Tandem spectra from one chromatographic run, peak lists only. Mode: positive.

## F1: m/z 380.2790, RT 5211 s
Main peaks, over 25%: 362.3018, 363.3725, 322.1466. Other peaks, up to 25%: 321.2598, 107.9607, 213.1236, 250.9693, 200.2052, 295.1900, 335.4003.

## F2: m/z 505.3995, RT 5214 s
Main peaks, over 25%: 497.1164, 488.3020, 420.1564, 487.5384, 445.1082. Other peaks, up to 25%: 249.1953, 309.0229, 391.1159, 432.4301, 196.0327.

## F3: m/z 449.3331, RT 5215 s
Main peaks, over 25%: 141.1207, 291.1299, 290.2394, 85.0943, 289.1919, 309.1853, 308.2859. Other peaks, up to 25%: 431.4070, 149.0589, 307.1111.

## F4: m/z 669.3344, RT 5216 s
Main peaks, over 25%: 295.3484, 652.3947, 340.0625, 552.7230, 651.7564, 311.3249. Other peaks, up to 25%: 609.6038, 650.7454, 550.8513, 436.1425.

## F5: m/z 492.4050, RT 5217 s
Main peaks, over 25%: 447.3630, 434.4359, 475.2096, 436.2878, 474.2918, 484.2682, 450.2123. Other peaks, up to 25%: 432.3908, 456.3091, 367.7873.

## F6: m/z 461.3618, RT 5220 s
Main peaks, over 25%: 289.1311, 141.1052, 303.2815, 155.1774, 99.0965, 307.2874, 321.2529. Other peaks, up to 25%: 149.0947, 83.0825, 113.1407.

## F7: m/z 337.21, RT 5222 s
Main peaks, over 25%: 319.2310, 320.1889. Other peaks, up to 25%: 183.0559, 279.2330, 277.1306, 141.1584, 291.1223, 265.3111, 196.9369, 245.2761.

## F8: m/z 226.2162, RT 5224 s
Main peaks, over 25%: 180.1861, 208.2130, 166.1759, 169.1297, 140.1481, 185.1740, 155.1634. Other peaks, up to 25%: 127.1579, 164.1643, 138.1505.

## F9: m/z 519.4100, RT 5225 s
Main peaks, over 25%: 501.4935, 502.3246, 457.4144. Other peaks, up to 25%: 461.4554, 281.0745, 500.7215, 223.1471, 477.8431, 477.0417, 434.2349.

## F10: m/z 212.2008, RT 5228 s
Main peaks, over 25%: 72.0840, 195.1989, 194.1636, 166.1880. Other peaks, up to 25%: 155.1505, 58.0023, 187.9773, 169.0465, 170.1988, 127.0022.

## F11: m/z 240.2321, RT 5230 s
Main peaks, over 25%: 181.2281, 180.2164, 182.1167, 169.1644, 223.1617, 194.2234, 222.2635, 166.2034. Other peaks, up to 25%: 183.1560, 134.1784.

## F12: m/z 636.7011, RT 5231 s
Main peaks, over 25%: 618.7122, 619.7671. Other peaks, up to 25%: 581.2107, 324.3672, 353.3889, 325.3834, 368.3191.

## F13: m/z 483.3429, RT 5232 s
Main peaks, over 25%: 466.4964, 465.6906, 329.2640, 423.0171, 424.1328, 464.7508. Other peaks, up to 25%: 425.4476, 343.1943, 284.2523, 352.2471.

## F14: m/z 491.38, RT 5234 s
Main peaks, over 25%: 473.5227, 435.2485, 474.4766, 379.2739, 267.2261, 403.3654, 433.4067, 169.0805. Other peaks, up to 25%: 417.2884, 151.0682.

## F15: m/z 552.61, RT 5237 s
Main peaks, over 25%: 534.6611, 296.3534, 535.6700. Other peaks, up to 25%: 270.2516, 352.4205, 300.3336, 496.3268.

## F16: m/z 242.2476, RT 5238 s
Main peaks, over 25%: 184.2022, 182.0038, 143.1653, 183.0181, 196.2081. Other peaks, up to 25%: 224.2415, 225.2267, 181.0396, 200.9830, 200.1621.

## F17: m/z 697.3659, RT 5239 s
Main peaks, over 25%: 680.2010, 311.3653. Other peaks, up to 25%: 580.6481, 305.2842, 340.0446, 599.5197, 678.9991, 637.3300, 521.3104, 566.7184.

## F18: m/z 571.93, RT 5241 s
Main peaks, over 25%: 554.4965, 563.1819, 555.3022, 553.4690, 564.1029, 439.2883, 431.2308, 270.3287, 432.1920, 511.3910.

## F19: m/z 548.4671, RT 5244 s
Main peaks, over 25%: 530.5067, 531.3492, 490.4237, 492.3266, 488.4284, 512.4852, 463.1147, 539.8716, 475.8358, 532.0347.

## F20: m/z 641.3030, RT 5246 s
Main peaks, over 25%: 624.3375, 267.2885, 340.0811. Other peaks, up to 25%: 623.6442, 284.3000, 583.3839, 505.3882, 305.2866, 622.7755, 581.4493.

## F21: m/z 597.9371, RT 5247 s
Main peaks, over 25%: 581.5170, 580.5890, 579.7422, 537.8799, 539.3229, 538.6135, 563.5751. Other peaks, up to 25%: 230.0358, 541.4545, 540.5515.

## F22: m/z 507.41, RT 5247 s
Main peaks, over 25%: 191.1060, 243.0205, 451.0846, 371.1630, 246.2093, 144.1015, 317.2625, 105.0335, 123.0240, 319.9843.

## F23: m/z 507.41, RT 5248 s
Main peaks, over 25%: 489.4423, 395.2384, 371.2836, 471.5595, 448.5335, 449.3459, 252.9474, 490.7828, 420.3826. Other peaks, up to 25%: 450.2167.

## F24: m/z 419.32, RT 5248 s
Main peaks, over 25%: 360.8391. Other peaks, up to 25%: 149.0233, 359.8311.

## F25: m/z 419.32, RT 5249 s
Main peaks, over 25%: 275.1634, 293.2047, 289.1374, 261.2381. Other peaks, up to 25%: 149.0817, 361.0079, 401.3047, 141.1425, 402.4730, 307.2485.

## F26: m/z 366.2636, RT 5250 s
Main peaks, over 25%: 197.0598. Other peaks, up to 25%: 366.2626, 90.1175, 346.8342, 95.0111, 336.1194.

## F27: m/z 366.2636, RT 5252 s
Main peaks, over 25%: 309.1183, 349.4297, 348.3794, 331.2375, 340.2496, 357.2786, 320.3138, 323.3925. Other peaks, up to 25%: 331.8748, 321.7096.

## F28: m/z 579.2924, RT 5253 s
Main peaks, over 25%: 301.0878. Other peaks, up to 25%: 562.6829, 301.7268.

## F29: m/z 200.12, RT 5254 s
Main peaks, over 25%: 183.1939, 103.0955, 154.0000, 115.0343. Other peaks, up to 25%: 100.1396, 136.0113, 159.0140, 158.1477, 71.0925, 140.1382.

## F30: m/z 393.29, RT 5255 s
Main peaks, over 25%: 376.2963, 281.2012, 149.1159, 150.1065, 280.2097, 151.0468. Other peaks, up to 25%: 375.3723, 335.0130, 333.1529, 168.1441.

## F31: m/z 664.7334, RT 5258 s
Main peaks, over 25%: 647.8222, 609.4599, 648.7726. Other peaks, up to 25%: 646.8682, 608.3836, 630.6851, 552.4778, 553.4266, 357.4193, 542.4561.

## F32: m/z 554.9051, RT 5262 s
Main peaks, over 25%: 537.9269. Other peaks, up to 25%: 536.6882, 470.3834, 469.4641, 496.2795, 495.3128, 497.5070.

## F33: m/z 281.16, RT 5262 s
Main peaks, over 25%: 150.0266, 151.0285, 149.0233, 281.1620. Other peaks, up to 25%: 126.1644, 264.2417, 177.9761, 215.0336, 102.8683, 111.8922.

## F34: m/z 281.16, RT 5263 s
Main peaks, over 25%: 207.0808, 206.1190. Other peaks, up to 25%: 151.0883, 205.1082, 150.0070, 149.0886, 264.2844, 245.2880.

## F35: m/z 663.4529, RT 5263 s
Main peaks, over 25%: 495.2660, 551.3291. Other peaks, up to 25%: 607.3920, 439.2037, 663.4472.

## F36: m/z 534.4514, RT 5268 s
Main peaks, over 25%: 474.8721, 415.8602. Other peaks, up to 25%: 475.8763, 288.9095, 347.9239, 492.8833, 304.9007, 300.9118, 416.8682, 356.8512.

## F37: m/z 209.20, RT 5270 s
Main peaks, over 25%: 149.0150, 191.0316, 166.9839. Other peaks, up to 25%: 182.1720, 139.1859.

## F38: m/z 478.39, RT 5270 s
Main peaks, over 25%: 419.8529. Other peaks, up to 25%: 360.8393, 322.9145, 304.9043, 102.1275, 418.8575, 167.9940, 263.9001.

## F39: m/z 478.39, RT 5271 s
Main peaks, over 25%: 460.4016, 461.2752, 420.0600, 419.1920. Other peaks, up to 25%: 436.8728, 343.1202, 422.3004, 418.3587, 341.3654, 279.3404.

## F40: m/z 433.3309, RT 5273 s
Main peaks, over 25%: 275.1707, 127.1129, 141.0841, 289.1521, 85.1186. Other peaks, up to 25%: 148.9901, 293.2287, 307.1902, 274.3015, 416.3308.

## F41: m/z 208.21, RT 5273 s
Main peaks, over 25%: 208.2060. Other peaks, up to 25%: 182.1904.

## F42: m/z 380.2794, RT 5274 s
Main peaks, over 25%: 362.3319, 325.1317, 320.2648, 295.1960. Other peaks, up to 25%: 322.1425, 324.2999, 338.2245, 243.9121, 108.0137, 182.1872.

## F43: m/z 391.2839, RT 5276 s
Main peaks, over 25%: 149.0160, 279.1085, 113.1004. Other peaks, up to 25%: 167.0308, 71.0860, 261.0940.

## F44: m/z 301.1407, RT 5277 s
Main peaks, over 25%: 245.1079, 227.2101, 257.1299, 205.1025, 284.2701, 215.1697, 216.1283, 199.2545, 244.1972, 83.0078.

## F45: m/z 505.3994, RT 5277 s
Main peaks, over 25%: 487.5339, 489.3294, 488.4947, 445.1129. Other peaks, up to 25%: 265.2305, 497.3959, 417.2917, 332.0168, 263.1574, 447.2018.

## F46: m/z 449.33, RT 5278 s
Main peaks, over 25%: 291.2760, 290.2402, 142.1804, 309.2180, 289.1340, 308.2247. Other peaks, up to 25%: 431.3520, 281.2786, 149.0747, 307.3668.

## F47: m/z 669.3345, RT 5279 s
Main peaks, over 25%: 295.3356, 652.4578, 651.8448, 552.6494, 340.0556. Other peaks, up to 25%: 650.7523, 312.3181, 610.3289, 553.5790, 151.1485.

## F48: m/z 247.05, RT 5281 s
Main peaks, over 25%: 186.9688, 124.0652. Other peaks, up to 25%: 229.9699, 204.9792, 191.1880.

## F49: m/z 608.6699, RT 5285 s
Main peaks, over 25%: 590.7576, 591.7698, 352.4337. Other peaks, up to 25%: 296.3641, 353.4070, 552.3867.

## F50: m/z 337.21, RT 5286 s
Main peaks, over 25%: 319.2254, 320.2868. Other peaks, up to 25%: 245.3010, 293.1110, 302.0522, 133.0968, 163.1885, 295.2058, 308.2795, 225.1432.

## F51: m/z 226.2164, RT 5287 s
Main peaks, over 25%: 180.2307, 208.2544, 166.1181, 184.9955, 209.1214, 140.1313. Other peaks, up to 25%: 168.1798, 58.0220, 193.1712, 194.1628.

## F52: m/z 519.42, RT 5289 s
Main peaks, over 25%: 501.4576, 502.3261, 459.1785, 461.4040, 476.7693, 407.2716, 484.4840. Other peaks, up to 25%: 510.9266, 458.3441, 311.3697.

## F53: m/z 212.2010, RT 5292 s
Main peaks, over 25%: 195.1768, 194.2375, 170.1892. Other peaks, up to 25%: 69.9363, 171.0127, 150.0359, 130.1051, 177.1968, 108.0659.

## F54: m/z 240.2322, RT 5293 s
Main peaks, over 25%: 180.1768, 223.2364, 182.0355, 100.1400, 194.1847, 169.2000, 181.1878, 123.1478. Other peaks, up to 25%: 204.1487, 100.9500.

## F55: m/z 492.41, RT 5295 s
Main peaks, over 25%: 447.3409, 475.2740, 433.9617, 474.5616, 407.2261, 483.9670, 432.3248, 405.2701, 408.3125. Other peaks, up to 25%: 357.1222.

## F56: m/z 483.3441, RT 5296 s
Main peaks, over 25%: 466.3780, 329.2584, 465.4481, 474.7599, 423.3130, 343.2359. Other peaks, up to 25%: 227.1662, 464.5548, 283.1700, 297.2645.

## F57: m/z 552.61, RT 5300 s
Main peaks, over 25%: 534.6563, 296.3636, 535.6861. Other peaks, up to 25%: 352.3995, 496.4162.

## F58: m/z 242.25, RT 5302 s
Main peaks, over 25%: 184.1543, 181.9902, 101.0961, 143.1613. Other peaks, up to 25%: 224.2476, 225.1953, 183.0549, 199.8528, 86.0746, 197.2356.

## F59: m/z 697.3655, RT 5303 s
Main peaks, over 25%: 323.2591, 680.4454, 679.7964. Other peaks, up to 25%: 340.0150, 311.2747, 678.8240, 599.6668, 580.7690, 653.3301, 221.2103.

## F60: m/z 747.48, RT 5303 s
Main peaks, over 25%: 184.0734. Other peaks, up to 25%: 469.3298, 606.5486, 185.0781, 429.0191, 583.2631, 670.4235, 467.4972, 517.5838, 601.3611.

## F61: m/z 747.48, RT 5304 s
Main peaks, over 25%: 469.3472. Other peaks, up to 25%: 301.1714, 606.5795, 184.1982, 729.6438, 704.5956.

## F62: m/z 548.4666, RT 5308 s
Main peaks, over 25%: 530.6866, 488.3129, 490.4528, 531.4279, 540.0776, 313.3445. Other peaks, up to 25%: 463.2928, 264.1857, 493.3010, 502.6010.

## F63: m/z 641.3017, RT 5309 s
Main peaks, over 25%: 624.3387, 267.2918, 623.3478, 340.0702. Other peaks, up to 25%: 524.5425, 555.3802, 567.5092, 582.4751, 583.3643, 580.5241.

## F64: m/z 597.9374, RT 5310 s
Main peaks, over 25%: 579.5988, 580.5574, 537.4238, 581.6171, 539.0819, 301.0466, 535.6872, 540.2072, 453.4999. Other peaks, up to 25%: 538.1835.

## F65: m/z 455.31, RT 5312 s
Main peaks, over 25%: 455.3068. Other peaks, up to 25%: 437.4641, 371.3399, 397.2340, 315.3144, 413.2217, 396.2704, 329.1891, 394.7253, 368.9031.

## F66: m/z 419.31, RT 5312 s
Main peaks, over 25%: 360.8392. Other peaks, up to 25%: 149.0234, 359.8299.

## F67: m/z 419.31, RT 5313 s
Main peaks, over 25%: 275.2027, 127.1366, 289.2329. Other peaks, up to 25%: 141.1378, 293.2654, 261.1607, 149.1130, 360.9411, 401.3641, 307.3341.

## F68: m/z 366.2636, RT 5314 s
Main peaks, over 25%: 197.0597. Other peaks, up to 25%: 366.2604, 321.2991, 363.3624, 158.8318, 114.8680, 91.9390.

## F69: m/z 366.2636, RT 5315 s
Main peaks, over 25%: 349.4100, 309.1136, 348.3490, 321.3072, 197.1317. Other peaks, up to 25%: 306.7567, 331.3647, 322.3358, 198.2498, 306.0813.

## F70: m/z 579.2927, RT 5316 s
Main peaks, over 25%: 301.1613. Other peaks, up to 25%: 562.7238.

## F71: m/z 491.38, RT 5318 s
Main peaks, over 25%: 473.4951, 433.4007, 431.3907, 435.3788, 432.0642, 464.7176, 406.0545, 445.1654. Other peaks, up to 25%: 403.2391, 283.0742.

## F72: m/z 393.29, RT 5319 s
Main peaks, over 25%: 376.2988, 149.1131, 281.2485, 150.0786, 375.3214, 151.1155, 280.2544. Other peaks, up to 25%: 155.0706, 71.0503, 279.2168.

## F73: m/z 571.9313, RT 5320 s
Main peaks, over 25%: 563.4583, 554.5462, 555.3413, 431.2648. Other peaks, up to 25%: 513.4305, 487.3546, 350.3607, 411.3437, 564.3998, 432.1758.

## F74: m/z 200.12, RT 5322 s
Main peaks, over 25%: 182.1301, 183.1340, 140.0791, 159.0321. Other peaks, up to 25%: 141.1056, 72.9683, 98.1182, 137.1359, 142.1868, 100.1230.

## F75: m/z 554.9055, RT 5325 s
Main peaks, over 25%: 537.8789. Other peaks, up to 25%: 536.6755, 470.3834, 469.4253, 538.5692.

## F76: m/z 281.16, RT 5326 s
Main peaks, over 25%: 150.0266, 151.0282, 149.0235. Other peaks, up to 25%: 104.9920, 264.2372, 109.1017, 281.1623, 209.9627, 245.2177.

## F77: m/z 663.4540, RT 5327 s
Main peaks, over 25%: 495.2657, 551.3287. Other peaks, up to 25%: 607.3917, 439.2029, 663.4493.

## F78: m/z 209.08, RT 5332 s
Main peaks, over 25%: 149.0644, 191.0124, 167.0318. Other peaks, up to 25%: 139.1716, 182.1969.

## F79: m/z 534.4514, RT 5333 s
Main peaks, over 25%: 474.8727, 415.8595. Other peaks, up to 25%: 475.8752, 347.9216, 288.9100, 492.8804, 300.9106, 322.9153, 296.3316, 416.8635.

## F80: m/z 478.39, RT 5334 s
Main peaks, over 25%: 419.8528, 360.8391. Other peaks, up to 25%: 322.9146, 304.9038, 418.8568, 102.1276, 167.9934, 263.9012.

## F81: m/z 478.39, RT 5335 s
Main peaks, over 25%: 460.3381, 461.3280, 419.9132, 418.4662, 392.9970, 433.3728. Other peaks, up to 25%: 419.1216, 415.3137, 421.1363, 437.1547.

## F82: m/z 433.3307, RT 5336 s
Main peaks, over 25%: 275.0831, 289.1151, 141.1335, 127.0860, 85.1008, 149.0352, 307.2754. Other peaks, up to 25%: 293.1748, 99.0738, 416.4277.

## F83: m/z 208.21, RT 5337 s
Main peaks, over 25%: 208.2062. Other peaks, up to 25%: 100.1120.

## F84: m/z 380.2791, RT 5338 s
Main peaks, over 25%: 362.3698, 363.2832, 295.2266. Other peaks, up to 25%: 320.1419, 321.2686, 243.9885, 324.3948, 268.3383, 193.0310, 339.1886.

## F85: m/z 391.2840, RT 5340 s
Main peaks, over 25%: 149.0130, 279.1060, 113.1034. Other peaks, up to 25%: 166.9984, 261.1334.

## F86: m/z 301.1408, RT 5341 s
Main peaks, over 25%: 240.1093, 283.2243, 171.2123, 245.1643. Other peaks, up to 25%: 189.1042, 187.1641, 214.1283, 161.0523, 230.1801, 125.1631.

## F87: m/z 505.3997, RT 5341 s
Main peaks, over 25%: 487.5311, 497.1111, 488.5267, 445.3274, 419.8583. Other peaks, up to 25%: 469.4535, 459.4774, 369.0199, 330.3211, 183.9998.

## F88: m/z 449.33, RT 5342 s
Main peaks, over 25%: 141.0934, 291.1592, 290.1548, 309.2493, 85.0853, 289.2622, 99.1325. Other peaks, up to 25%: 143.1526, 308.2876, 150.1278.

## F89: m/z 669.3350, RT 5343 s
Main peaks, over 25%: 295.3191, 652.1766. Other peaks, up to 25%: 339.9648, 552.6607, 436.0709, 566.8635, 650.8127, 283.3352, 643.5254, 611.5678.

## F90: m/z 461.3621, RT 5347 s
Main peaks, over 25%: 289.0754, 141.1115, 303.1847, 155.1133, 99.1226, 85.1002, 307.2746, 321.3007. Other peaks, up to 25%: 148.9719, 403.3400.

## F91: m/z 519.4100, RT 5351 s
Main peaks, over 25%: 501.5927, 461.2351, 510.9207. Other peaks, up to 25%: 311.1960, 511.7474, 383.3324, 433.7924, 407.1590, 239.1712, 447.2909.

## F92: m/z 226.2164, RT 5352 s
Main peaks, over 25%: 208.2658, 72.1032, 141.1653, 166.1056, 155.1482, 167.1784, 152.1737, 185.0701. Other peaks, up to 25%: 58.0026, 209.2599.

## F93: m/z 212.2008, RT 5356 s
Main peaks, over 25%: 141.1348, 195.2466, 155.0890, 152.1653, 58.0267, 179.2127, 138.1561, 166.1751, 123.1219. Other peaks, up to 25%: 153.1512.

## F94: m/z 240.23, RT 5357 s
Main peaks, over 25%: 181.1830, 194.1881, 180.1302, 182.1382, 223.2455, 207.2026. Other peaks, up to 25%: 164.1366, 136.1133, 195.0845, 166.1836.

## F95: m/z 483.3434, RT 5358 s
Main peaks, over 25%: 466.3903, 329.2234, 343.2261, 423.4673. Other peaks, up to 25%: 425.1197, 424.1881, 426.1602, 227.1943, 329.9709, 344.3560.

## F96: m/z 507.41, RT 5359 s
Main peaks, over 25%: 243.0167, 191.1079, 497.4965, 430.5215, 127.8776, 117.9295, 110.0999, 98.1321, 464.9618.

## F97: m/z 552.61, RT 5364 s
Main peaks, over 25%: 534.6417, 296.3408, 535.6389. Other peaks, up to 25%: 352.4357, 270.2704, 300.3571, 496.3430, 356.4348.

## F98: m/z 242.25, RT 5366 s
Main peaks, over 25%: 182.0244, 143.0790, 101.1083, 183.1318. Other peaks, up to 25%: 224.1570, 225.2144, 200.1375, 181.1431, 156.1338, 158.1002.

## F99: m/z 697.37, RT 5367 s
Main peaks, over 25%: 323.2787, 680.4340, 311.3456, 340.0716. Other peaks, up to 25%: 679.2217, 580.7910, 573.5627, 637.5398, 612.6519, 639.6294.

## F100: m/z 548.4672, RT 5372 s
Main peaks, over 25%: 530.5816, 531.4384, 488.1044, 448.1715. Other peaks, up to 25%: 292.2910, 305.1400, 490.3615, 475.4069, 193.0988, 513.2820.

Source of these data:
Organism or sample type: Homo sapiens
Acquired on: LTQ Orbitrap Velos
Time: 36 h
Material: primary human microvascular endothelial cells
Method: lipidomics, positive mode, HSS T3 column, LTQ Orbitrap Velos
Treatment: mock infection
Extract: MPLEx chloroform phase (lipids)
Project: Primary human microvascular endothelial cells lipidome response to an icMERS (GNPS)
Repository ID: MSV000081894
